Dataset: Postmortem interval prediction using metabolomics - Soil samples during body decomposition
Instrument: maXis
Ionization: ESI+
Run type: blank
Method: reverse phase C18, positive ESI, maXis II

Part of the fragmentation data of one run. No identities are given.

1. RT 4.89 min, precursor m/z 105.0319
strong (>30%): 105.035
medium (5-30%): 105.009

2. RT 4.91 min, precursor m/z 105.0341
strong (>30%): 105.035
medium (5-30%): 89.432

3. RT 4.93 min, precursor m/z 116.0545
strong (>30%): 116.054
medium (5-30%): 75.028 93.037

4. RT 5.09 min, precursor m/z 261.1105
strong (>30%): 208.931 215.013 237.072 244.201 252.067

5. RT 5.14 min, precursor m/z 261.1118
strong (>30%): 175.889 203.035 243.168
medium (5-30%): 183.053

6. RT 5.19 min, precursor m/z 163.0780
strong (>30%): 163.075
medium (5-30%): 105.038
weak (<5%): 105.024

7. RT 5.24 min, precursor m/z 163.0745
strong (>30%): 105.027 163.071
medium (5-30%): 117.068

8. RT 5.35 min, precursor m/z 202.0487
strong (>30%): 202.050
medium (5-30%): 85.053 93.067 155.110 158.076 167.144

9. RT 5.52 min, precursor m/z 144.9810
strong (>30%): 121.967 144.980
medium (5-30%): 102.971 103.954 122.973 131.968
weak (<5%): 121.924 131.939 132.976

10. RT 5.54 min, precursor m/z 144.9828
strong (>30%): 121.967 144.984

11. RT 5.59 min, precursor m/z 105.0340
strong (>30%): 105.031

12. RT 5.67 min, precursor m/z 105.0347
strong (>30%): 105.034

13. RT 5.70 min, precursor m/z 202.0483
strong (>30%): 181.071

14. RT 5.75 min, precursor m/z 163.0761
strong (>30%): 105.031 163.079
weak (<5%): 155.187

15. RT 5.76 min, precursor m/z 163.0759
strong (>30%): 163.078
medium (5-30%): 105.035 136.048 148.091

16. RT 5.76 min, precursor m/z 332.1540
strong (>30%): 149.063
medium (5-30%): 105.038 148.843 149.011 150.068 273.190 316.119
weak (<5%): 149.193 326.026

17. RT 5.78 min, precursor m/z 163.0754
strong (>30%): 105.033 163.072
medium (5-30%): 91.058 105.124

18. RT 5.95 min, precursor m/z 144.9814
strong (>30%): 121.966 144.980
medium (5-30%): 103.958 121.897 122.972

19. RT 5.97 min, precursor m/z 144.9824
strong (>30%): 121.968 144.979
medium (5-30%): 103.947 122.951 131.947

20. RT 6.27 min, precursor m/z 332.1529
strong (>30%): 149.064
medium (5-30%): 150.063 315.134
weak (<5%): 105.034 149.176 262.950 263.159 270.114 313.065 316.135 330.199 330.270

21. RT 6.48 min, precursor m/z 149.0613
strong (>30%): 149.062
medium (5-30%): 105.038 121.969

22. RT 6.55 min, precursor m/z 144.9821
strong (>30%): 121.968 144.985
medium (5-30%): 103.951 121.928 131.945

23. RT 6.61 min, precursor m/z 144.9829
strong (>30%): 121.968 144.980
medium (5-30%): 103.947 103.961 128.140

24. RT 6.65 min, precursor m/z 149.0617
strong (>30%): 149.063
medium (5-30%): 105.038

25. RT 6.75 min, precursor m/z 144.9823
strong (>30%): 121.966 144.980
medium (5-30%): 121.940 131.963

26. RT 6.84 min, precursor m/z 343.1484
strong (>30%): 163.075 164.077
medium (5-30%): 105.035 114.089 164.035 177.049 206.883 216.923 301.217 341.260
weak (<5%): 153.984 189.029 283.826

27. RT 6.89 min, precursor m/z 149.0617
strong (>30%): 149.058
medium (5-30%): 105.026 105.040 123.964

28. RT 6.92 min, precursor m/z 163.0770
strong (>30%): 105.035 163.074
weak (<5%): 134.770

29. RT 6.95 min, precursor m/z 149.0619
strong (>30%): 105.037 149.059
medium (5-30%): 106.045
weak (<5%): 101.011

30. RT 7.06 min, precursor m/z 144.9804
strong (>30%): 121.964 144.978
medium (5-30%): 122.952 122.966 123.954 131.966

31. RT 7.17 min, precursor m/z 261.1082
strong (>30%): 261.109
medium (5-30%): 204.059

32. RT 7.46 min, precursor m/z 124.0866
strong (>30%): 124.089

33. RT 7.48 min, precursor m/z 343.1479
strong (>30%): 105.036 163.076
medium (5-30%): 163.041 164.061 164.080 341.237 341.264
weak (<5%): 218.917 340.991

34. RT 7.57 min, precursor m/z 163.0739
strong (>30%): 163.076
medium (5-30%): 105.038

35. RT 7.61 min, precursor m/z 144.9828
strong (>30%): 121.967 144.979
medium (5-30%): 122.936
weak (<5%): 123.961

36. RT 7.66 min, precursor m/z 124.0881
strong (>30%): 124.087
medium (5-30%): 123.089 123.934 123.968

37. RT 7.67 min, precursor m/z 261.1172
strong (>30%): 261.120
medium (5-30%): 194.939 205.133 243.138 245.192

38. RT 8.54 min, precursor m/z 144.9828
strong (>30%): 121.965 144.981
medium (5-30%): 103.956 121.922 123.946 123.960

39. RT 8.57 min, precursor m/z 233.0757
strong (>30%): 233.077
medium (5-30%): 216.056
weak (<5%): 122.768 185.886

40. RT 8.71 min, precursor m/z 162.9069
strong (>30%): 105.032 106.040
medium (5-30%): 161.030

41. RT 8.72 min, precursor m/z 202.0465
strong (>30%): 202.048
medium (5-30%): 156.141 187.942

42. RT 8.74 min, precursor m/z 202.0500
strong (>30%): 202.046
medium (5-30%): 174.054
weak (<5%): 120.835

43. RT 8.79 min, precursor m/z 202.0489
strong (>30%): 202.049
medium (5-30%): 95.134 184.132

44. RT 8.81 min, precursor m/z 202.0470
strong (>30%): 202.046
medium (5-30%): 201.114 201.998 202.149

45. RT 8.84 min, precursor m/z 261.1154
strong (>30%): 219.072

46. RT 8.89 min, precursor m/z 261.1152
strong (>30%): 158.822

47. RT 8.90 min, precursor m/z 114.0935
strong (>30%): 114.093
medium (5-30%): 114.025 114.069

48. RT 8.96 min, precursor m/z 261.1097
strong (>30%): 261.108
medium (5-30%): 259.157

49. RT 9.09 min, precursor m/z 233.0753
strong (>30%): 233.077
medium (5-30%): 216.058

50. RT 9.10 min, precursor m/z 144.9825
strong (>30%): 121.965 144.981
medium (5-30%): 103.959 122.957 123.957
weak (<5%): 121.914

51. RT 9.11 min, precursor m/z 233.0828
strong (>30%): 233.082
medium (5-30%): 175.154 186.877 190.904 191.890

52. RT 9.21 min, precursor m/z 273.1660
strong (>30%): 273.165
medium (5-30%): 217.070 239.130 271.165
weak (<5%): 190.955 206.925

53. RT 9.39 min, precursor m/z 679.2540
strong (>30%): 337.102 365.133
medium (5-30%): 338.104 366.137
weak (<5%): 367.139

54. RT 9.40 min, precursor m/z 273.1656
strong (>30%): 273.169
medium (5-30%): 206.894 271.105

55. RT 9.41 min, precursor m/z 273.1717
strong (>30%): 180.947 215.119 216.924

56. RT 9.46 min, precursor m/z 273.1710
strong (>30%): 141.092 158.961

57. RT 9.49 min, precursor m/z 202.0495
strong (>30%): 202.050
medium (5-30%): 87.013

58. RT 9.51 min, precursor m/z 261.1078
strong (>30%): 90.977 215.094

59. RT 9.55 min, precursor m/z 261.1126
strong (>30%): 90.976

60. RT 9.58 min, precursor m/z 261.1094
strong (>30%): 90.981 255.033

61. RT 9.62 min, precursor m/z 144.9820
strong (>30%): 121.967 144.986
medium (5-30%): 104.041
weak (<5%): 103.952

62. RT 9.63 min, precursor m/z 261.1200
strong (>30%): 261.121
medium (5-30%): 201.630

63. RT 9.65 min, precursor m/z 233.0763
strong (>30%): 233.074
medium (5-30%): 175.061

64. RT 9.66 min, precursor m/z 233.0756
strong (>30%): 233.077
medium (5-30%): 165.066 196.986

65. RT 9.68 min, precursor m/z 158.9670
strong (>30%): 90.979

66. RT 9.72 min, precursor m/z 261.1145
strong (>30%): 90.978

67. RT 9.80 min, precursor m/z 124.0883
strong (>30%): 124.089
medium (5-30%): 83.063

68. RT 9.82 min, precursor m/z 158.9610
strong (>30%): 90.953 90.976

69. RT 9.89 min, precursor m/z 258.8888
strong (>30%): 90.981
medium (5-30%): 129.989 190.878 190.895 190.981 203.026 239.728 239.804 240.227 241.104 257.135

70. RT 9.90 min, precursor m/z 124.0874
strong (>30%): 124.087
medium (5-30%): 123.092 123.966
weak (<5%): 124.045 124.128

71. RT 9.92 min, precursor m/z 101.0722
strong (>30%): 101.071
weak (<5%): 80.812

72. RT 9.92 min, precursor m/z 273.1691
strong (>30%): 230.110

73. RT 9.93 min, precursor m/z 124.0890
strong (>30%): 124.087
medium (5-30%): 105.953

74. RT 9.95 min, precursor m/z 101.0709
strong (>30%): 101.070
medium (5-30%): 76.104

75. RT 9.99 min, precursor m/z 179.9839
strong (>30%): 95.974 139.967 157.978
medium (5-30%): 87.067 88.953 144.958 175.962

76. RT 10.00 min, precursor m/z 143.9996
strong (>30%): 117.985 121.966 132.967
medium (5-30%): 91.951 98.035 98.978 103.960 106.924 108.953 115.969 116.967 133.975 141.986

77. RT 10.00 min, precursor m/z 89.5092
strong (>30%): 87.004
medium (5-30%): 78.002 86.981 87.999
weak (<5%): 82.015
